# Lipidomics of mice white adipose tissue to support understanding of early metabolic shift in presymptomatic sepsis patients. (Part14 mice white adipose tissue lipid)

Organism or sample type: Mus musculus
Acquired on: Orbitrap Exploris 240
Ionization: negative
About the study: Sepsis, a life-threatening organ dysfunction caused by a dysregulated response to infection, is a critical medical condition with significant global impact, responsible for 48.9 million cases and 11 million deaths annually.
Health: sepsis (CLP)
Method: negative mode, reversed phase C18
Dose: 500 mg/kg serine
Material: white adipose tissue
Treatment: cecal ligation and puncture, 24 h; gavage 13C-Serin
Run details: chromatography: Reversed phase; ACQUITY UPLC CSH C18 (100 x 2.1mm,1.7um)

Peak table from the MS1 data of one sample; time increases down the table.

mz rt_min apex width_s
630.335 5.95 3.6e5 6
895.535 5.95 1.3e5 6
656.283 5.96 5.2e5 6
859.534 5.96 4.6e5 7
706.505 5.96 3.9e5 7
939.161 5.96 3.4e5 7
845.518 5.96 2.0e5 6
660.277 5.96 1.7e5 7
836.544 5.97 3.5e5 7
745.501 5.97 3.3e5 10
207.976 5.98 2.1e5 69
769.502 5.98 2.0e5 7
892.058 5.99 1.3e5 6
806.135 6.00 6.7e5 7
861.107 6.00 4.5e5 5
868.003 6.00 2.6e5 6
815.140 6.00 1.5e5 5
671.099 6.00 1.4e5 7
888.061 6.01 8.9e5 7
796.549 6.01 2.0e5 9
263.889 6.01 1.7e5 22
261.892 6.04 2.5e5 22
930.502 6.04 1.5e5 7
271.921 6.05 1.8e5 35
528.463 6.05 1.5e5 6
732.492 6.05 1.3e5 5
686.476 6.06 2.8e5 7
720.492 6.06 1.7e5 7
209.834 6.06 1.5e5 19
808.547 6.07 6.8e5 7
205.840 6.07 4.0e5 20
207.837 6.07 3.6e5 21
299.002 6.07 3.3e5 80
953.122 6.07 1.8e5 8
954.123 6.07 1.8e5 8
955.121 6.07 1.8e5 6
864.070 6.10 4.2e5 5
845.147 6.10 3.6e5 5
764.524 6.10 2.1e5 6
786.506 6.11 8.5e5 4
746.169 6.11 4.4e5 5
719.148 6.11 3.5e5 5
874.100 6.11 2.6e5 5
867.069 6.11 2.1e5 5
714.508 6.11 2.0e5 7
856.040 6.11 1.6e5 5
854.042 6.11 1.5e5 5
736.453 6.11 1.3e5 7
593.122 6.12 7.6e5 7
683.172 6.12 2.2e5 7
980.517 6.12 1.8e5 5
954.502 6.12 1.7e5 5
919.551 6.12 1.4e5 5
841.528 6.13 1.4e5 8
828.563 6.14 3.7e5 6
892.532 6.14 2.3e5 8
1010.109 6.14 1.5e5 3
989.108 6.14 1.5e5 8
918.547 6.16 3.3e5 8
833.515 6.16 2.3e5 6
994.047 6.16 2.1e5 8
904.485 6.16 1.6e5 4
777.540 6.16 1.5e5 3
657.470 6.16 1.5e5 8
1058.132 6.16 1.5e5 8
871.534 6.16 1.4e5 8
992.049 6.16 1.3e5 8
1018.084 6.17 5.7e5 10
842.519 6.17 3.0e5 8
1007.095 6.17 2.3e5 9
1006.095 6.17 2.1e5 7
902.215 6.17 2.0e5 8
920.184 6.17 2.0e5 6
1017.086 6.18 4.7e5 8
964.109 6.18 3.6e5 9
931.134 6.18 3.3e5 6
854.516 6.18 3.1e5 5
921.105 6.18 3.1e5 6
298.047 6.18 2.9e5 6
989.208 6.18 2.7e5 6
998.161 6.18 2.6e5 6
878.327 6.18 2.5e5 5
1003.092 6.18 2.3e5 8
720.519 6.18 1.9e5 4
916.483 6.18 1.8e5 6
919.183 6.18 1.5e5 6
804.105 6.18 1.5e5 10
850.517 6.18 1.5e5 10
776.498 6.18 1.3e5 6
903.211 6.19 9.6e5 6
708.519 6.19 9.5e5 8
832.549 6.19 4.0e5 8
991.191 6.19 3.3e5 6
973.099 6.19 3.1e5 8
203.074 6.19 3.1e5 8
939.159 6.19 2.8e5 5
299.044 6.19 2.8e5 5
876.575 6.19 2.5e5 7
1002.093 6.19 2.2e5 8
201.071 6.19 2.1e5 8
570.473 6.19 2.1e5 6
921.179 6.19 2.1e5 10
954.076 6.19 1.7e5 7
1044.122 6.19 1.4e5 8
1026.112 6.20 6.5e5 8
656.466 6.20 4.3e5 8
940.160 6.20 3.4e5 5
860.538 6.20 3.2e5 7
1001.094 6.20 1.5e5 7
507.121 6.20 1.5e5 15
655.158 6.20 1.5e5 20
227.494 6.20 1.4e5 17
1030.111 6.20 1.3e5 10
967.038 6.20 1.3e5 6
965.109 6.21 3.5e5 8
974.140 6.21 3.4e5 9
923.104 6.21 2.8e5 7
995.049 6.21 2.3e5 6
1016.085 6.22 5.2e5 9
778.559 6.22 2.8e5 10
1005.094 6.22 2.6e5 9
1004.093 6.22 2.5e5 9
893.518 6.22 2.4e5 3
818.555 6.22 2.4e5 8
912.491 6.22 1.3e5 8
859.534 6.23 6.4e5 8
831.548 6.23 2.9e5 8
1029.112 6.23 2.7e5 8
997.161 6.23 2.2e5 8
618.450 6.23 2.0e5 7
231.932 6.23 1.8e5 37
982.132 6.23 1.8e5 10
608.246 6.24 2.0e5 7
797.552 6.24 1.3e5 3
880.456 6.25 1.4e5 6
977.396 6.26 1.5e5 3
984.414 6.26 1.4e5 6
600.220 6.26 1.4e5 6
848.439 6.28 7.4e5 7
916.426 6.28 3.0e5 7
558.473 6.28 2.0e5 5
802.443 6.28 1.4e5 6
1437.969 6.28 1.3e5 5
865.162 6.28 1.3e5 10
832.463 6.28 1.3e5 7
854.456 6.29 2.5e5 8
421.226 6.29 1.9e5 8
816.448 6.29 1.8e5 5
626.461 6.29 1.8e5 5
776.441 6.29 1.3e5 6
706.481 6.30 7.0e5 21
695.485 6.31 4.7e5 13
640.129 6.31 2.2e5 6
1438.972 6.31 1.4e5 3
771.517 6.32 3.1e5 10
492.109 6.32 1.9e5 21
864.410 6.32 1.7e5 6
978.398 6.32 1.7e5 7
227.894 6.32 1.4e5 14
810.034 6.33 5.0e5 5
639.127 6.33 2.7e5 6
863.163 6.33 1.9e5 10
863.404 6.33 1.8e5 6
931.505 6.33 1.3e5 8
805.196 6.33 1.3e5 12
203.087 6.34 7.1e5 16
808.036 6.34 4.2e5 5
207.837 6.34 3.8e5 25
707.484 6.34 3.8e5 11
755.175 6.34 3.4e5 6
271.921 6.34 1.8e5 17
790.515 6.34 1.8e5 8
800.145 6.35 6.0e5 5
758.497 6.35 2.0e5 8
998.488 6.35 1.8e5 6
878.077 6.35 1.7e5 6
494.106 6.35 1.6e5 24
574.222 6.35 1.6e5 5
417.072 6.35 1.6e5 5
826.099 6.35 1.4e5 6
868.532 6.36 4.9e5 8
930.502 6.36 2.9e5 7
864.163 6.36 1.7e5 10
936.519 6.36 1.5e5 8
893.155 6.37 9.1e5 7
727.107 6.37 8.9e5 6
880.155 6.37 1.5e5 4
753.541 6.37 1.4e5 8
1007.148 6.37 1.3e5 4
952.050 6.37 1.3e5 4
803.103 6.38 2.5e5 5
964.078 6.38 1.5e5 4
812.544 6.39 8.0e5 7
834.564 6.39 5.5e5 10
299.002 6.39 3.0e5 24
894.548 6.39 2.2e5 6
956.517 6.39 1.4e5 5
843.539 6.40 9.0e5 7
877.130 6.40 1.4e5 8
885.550 6.42 4.0e5 7
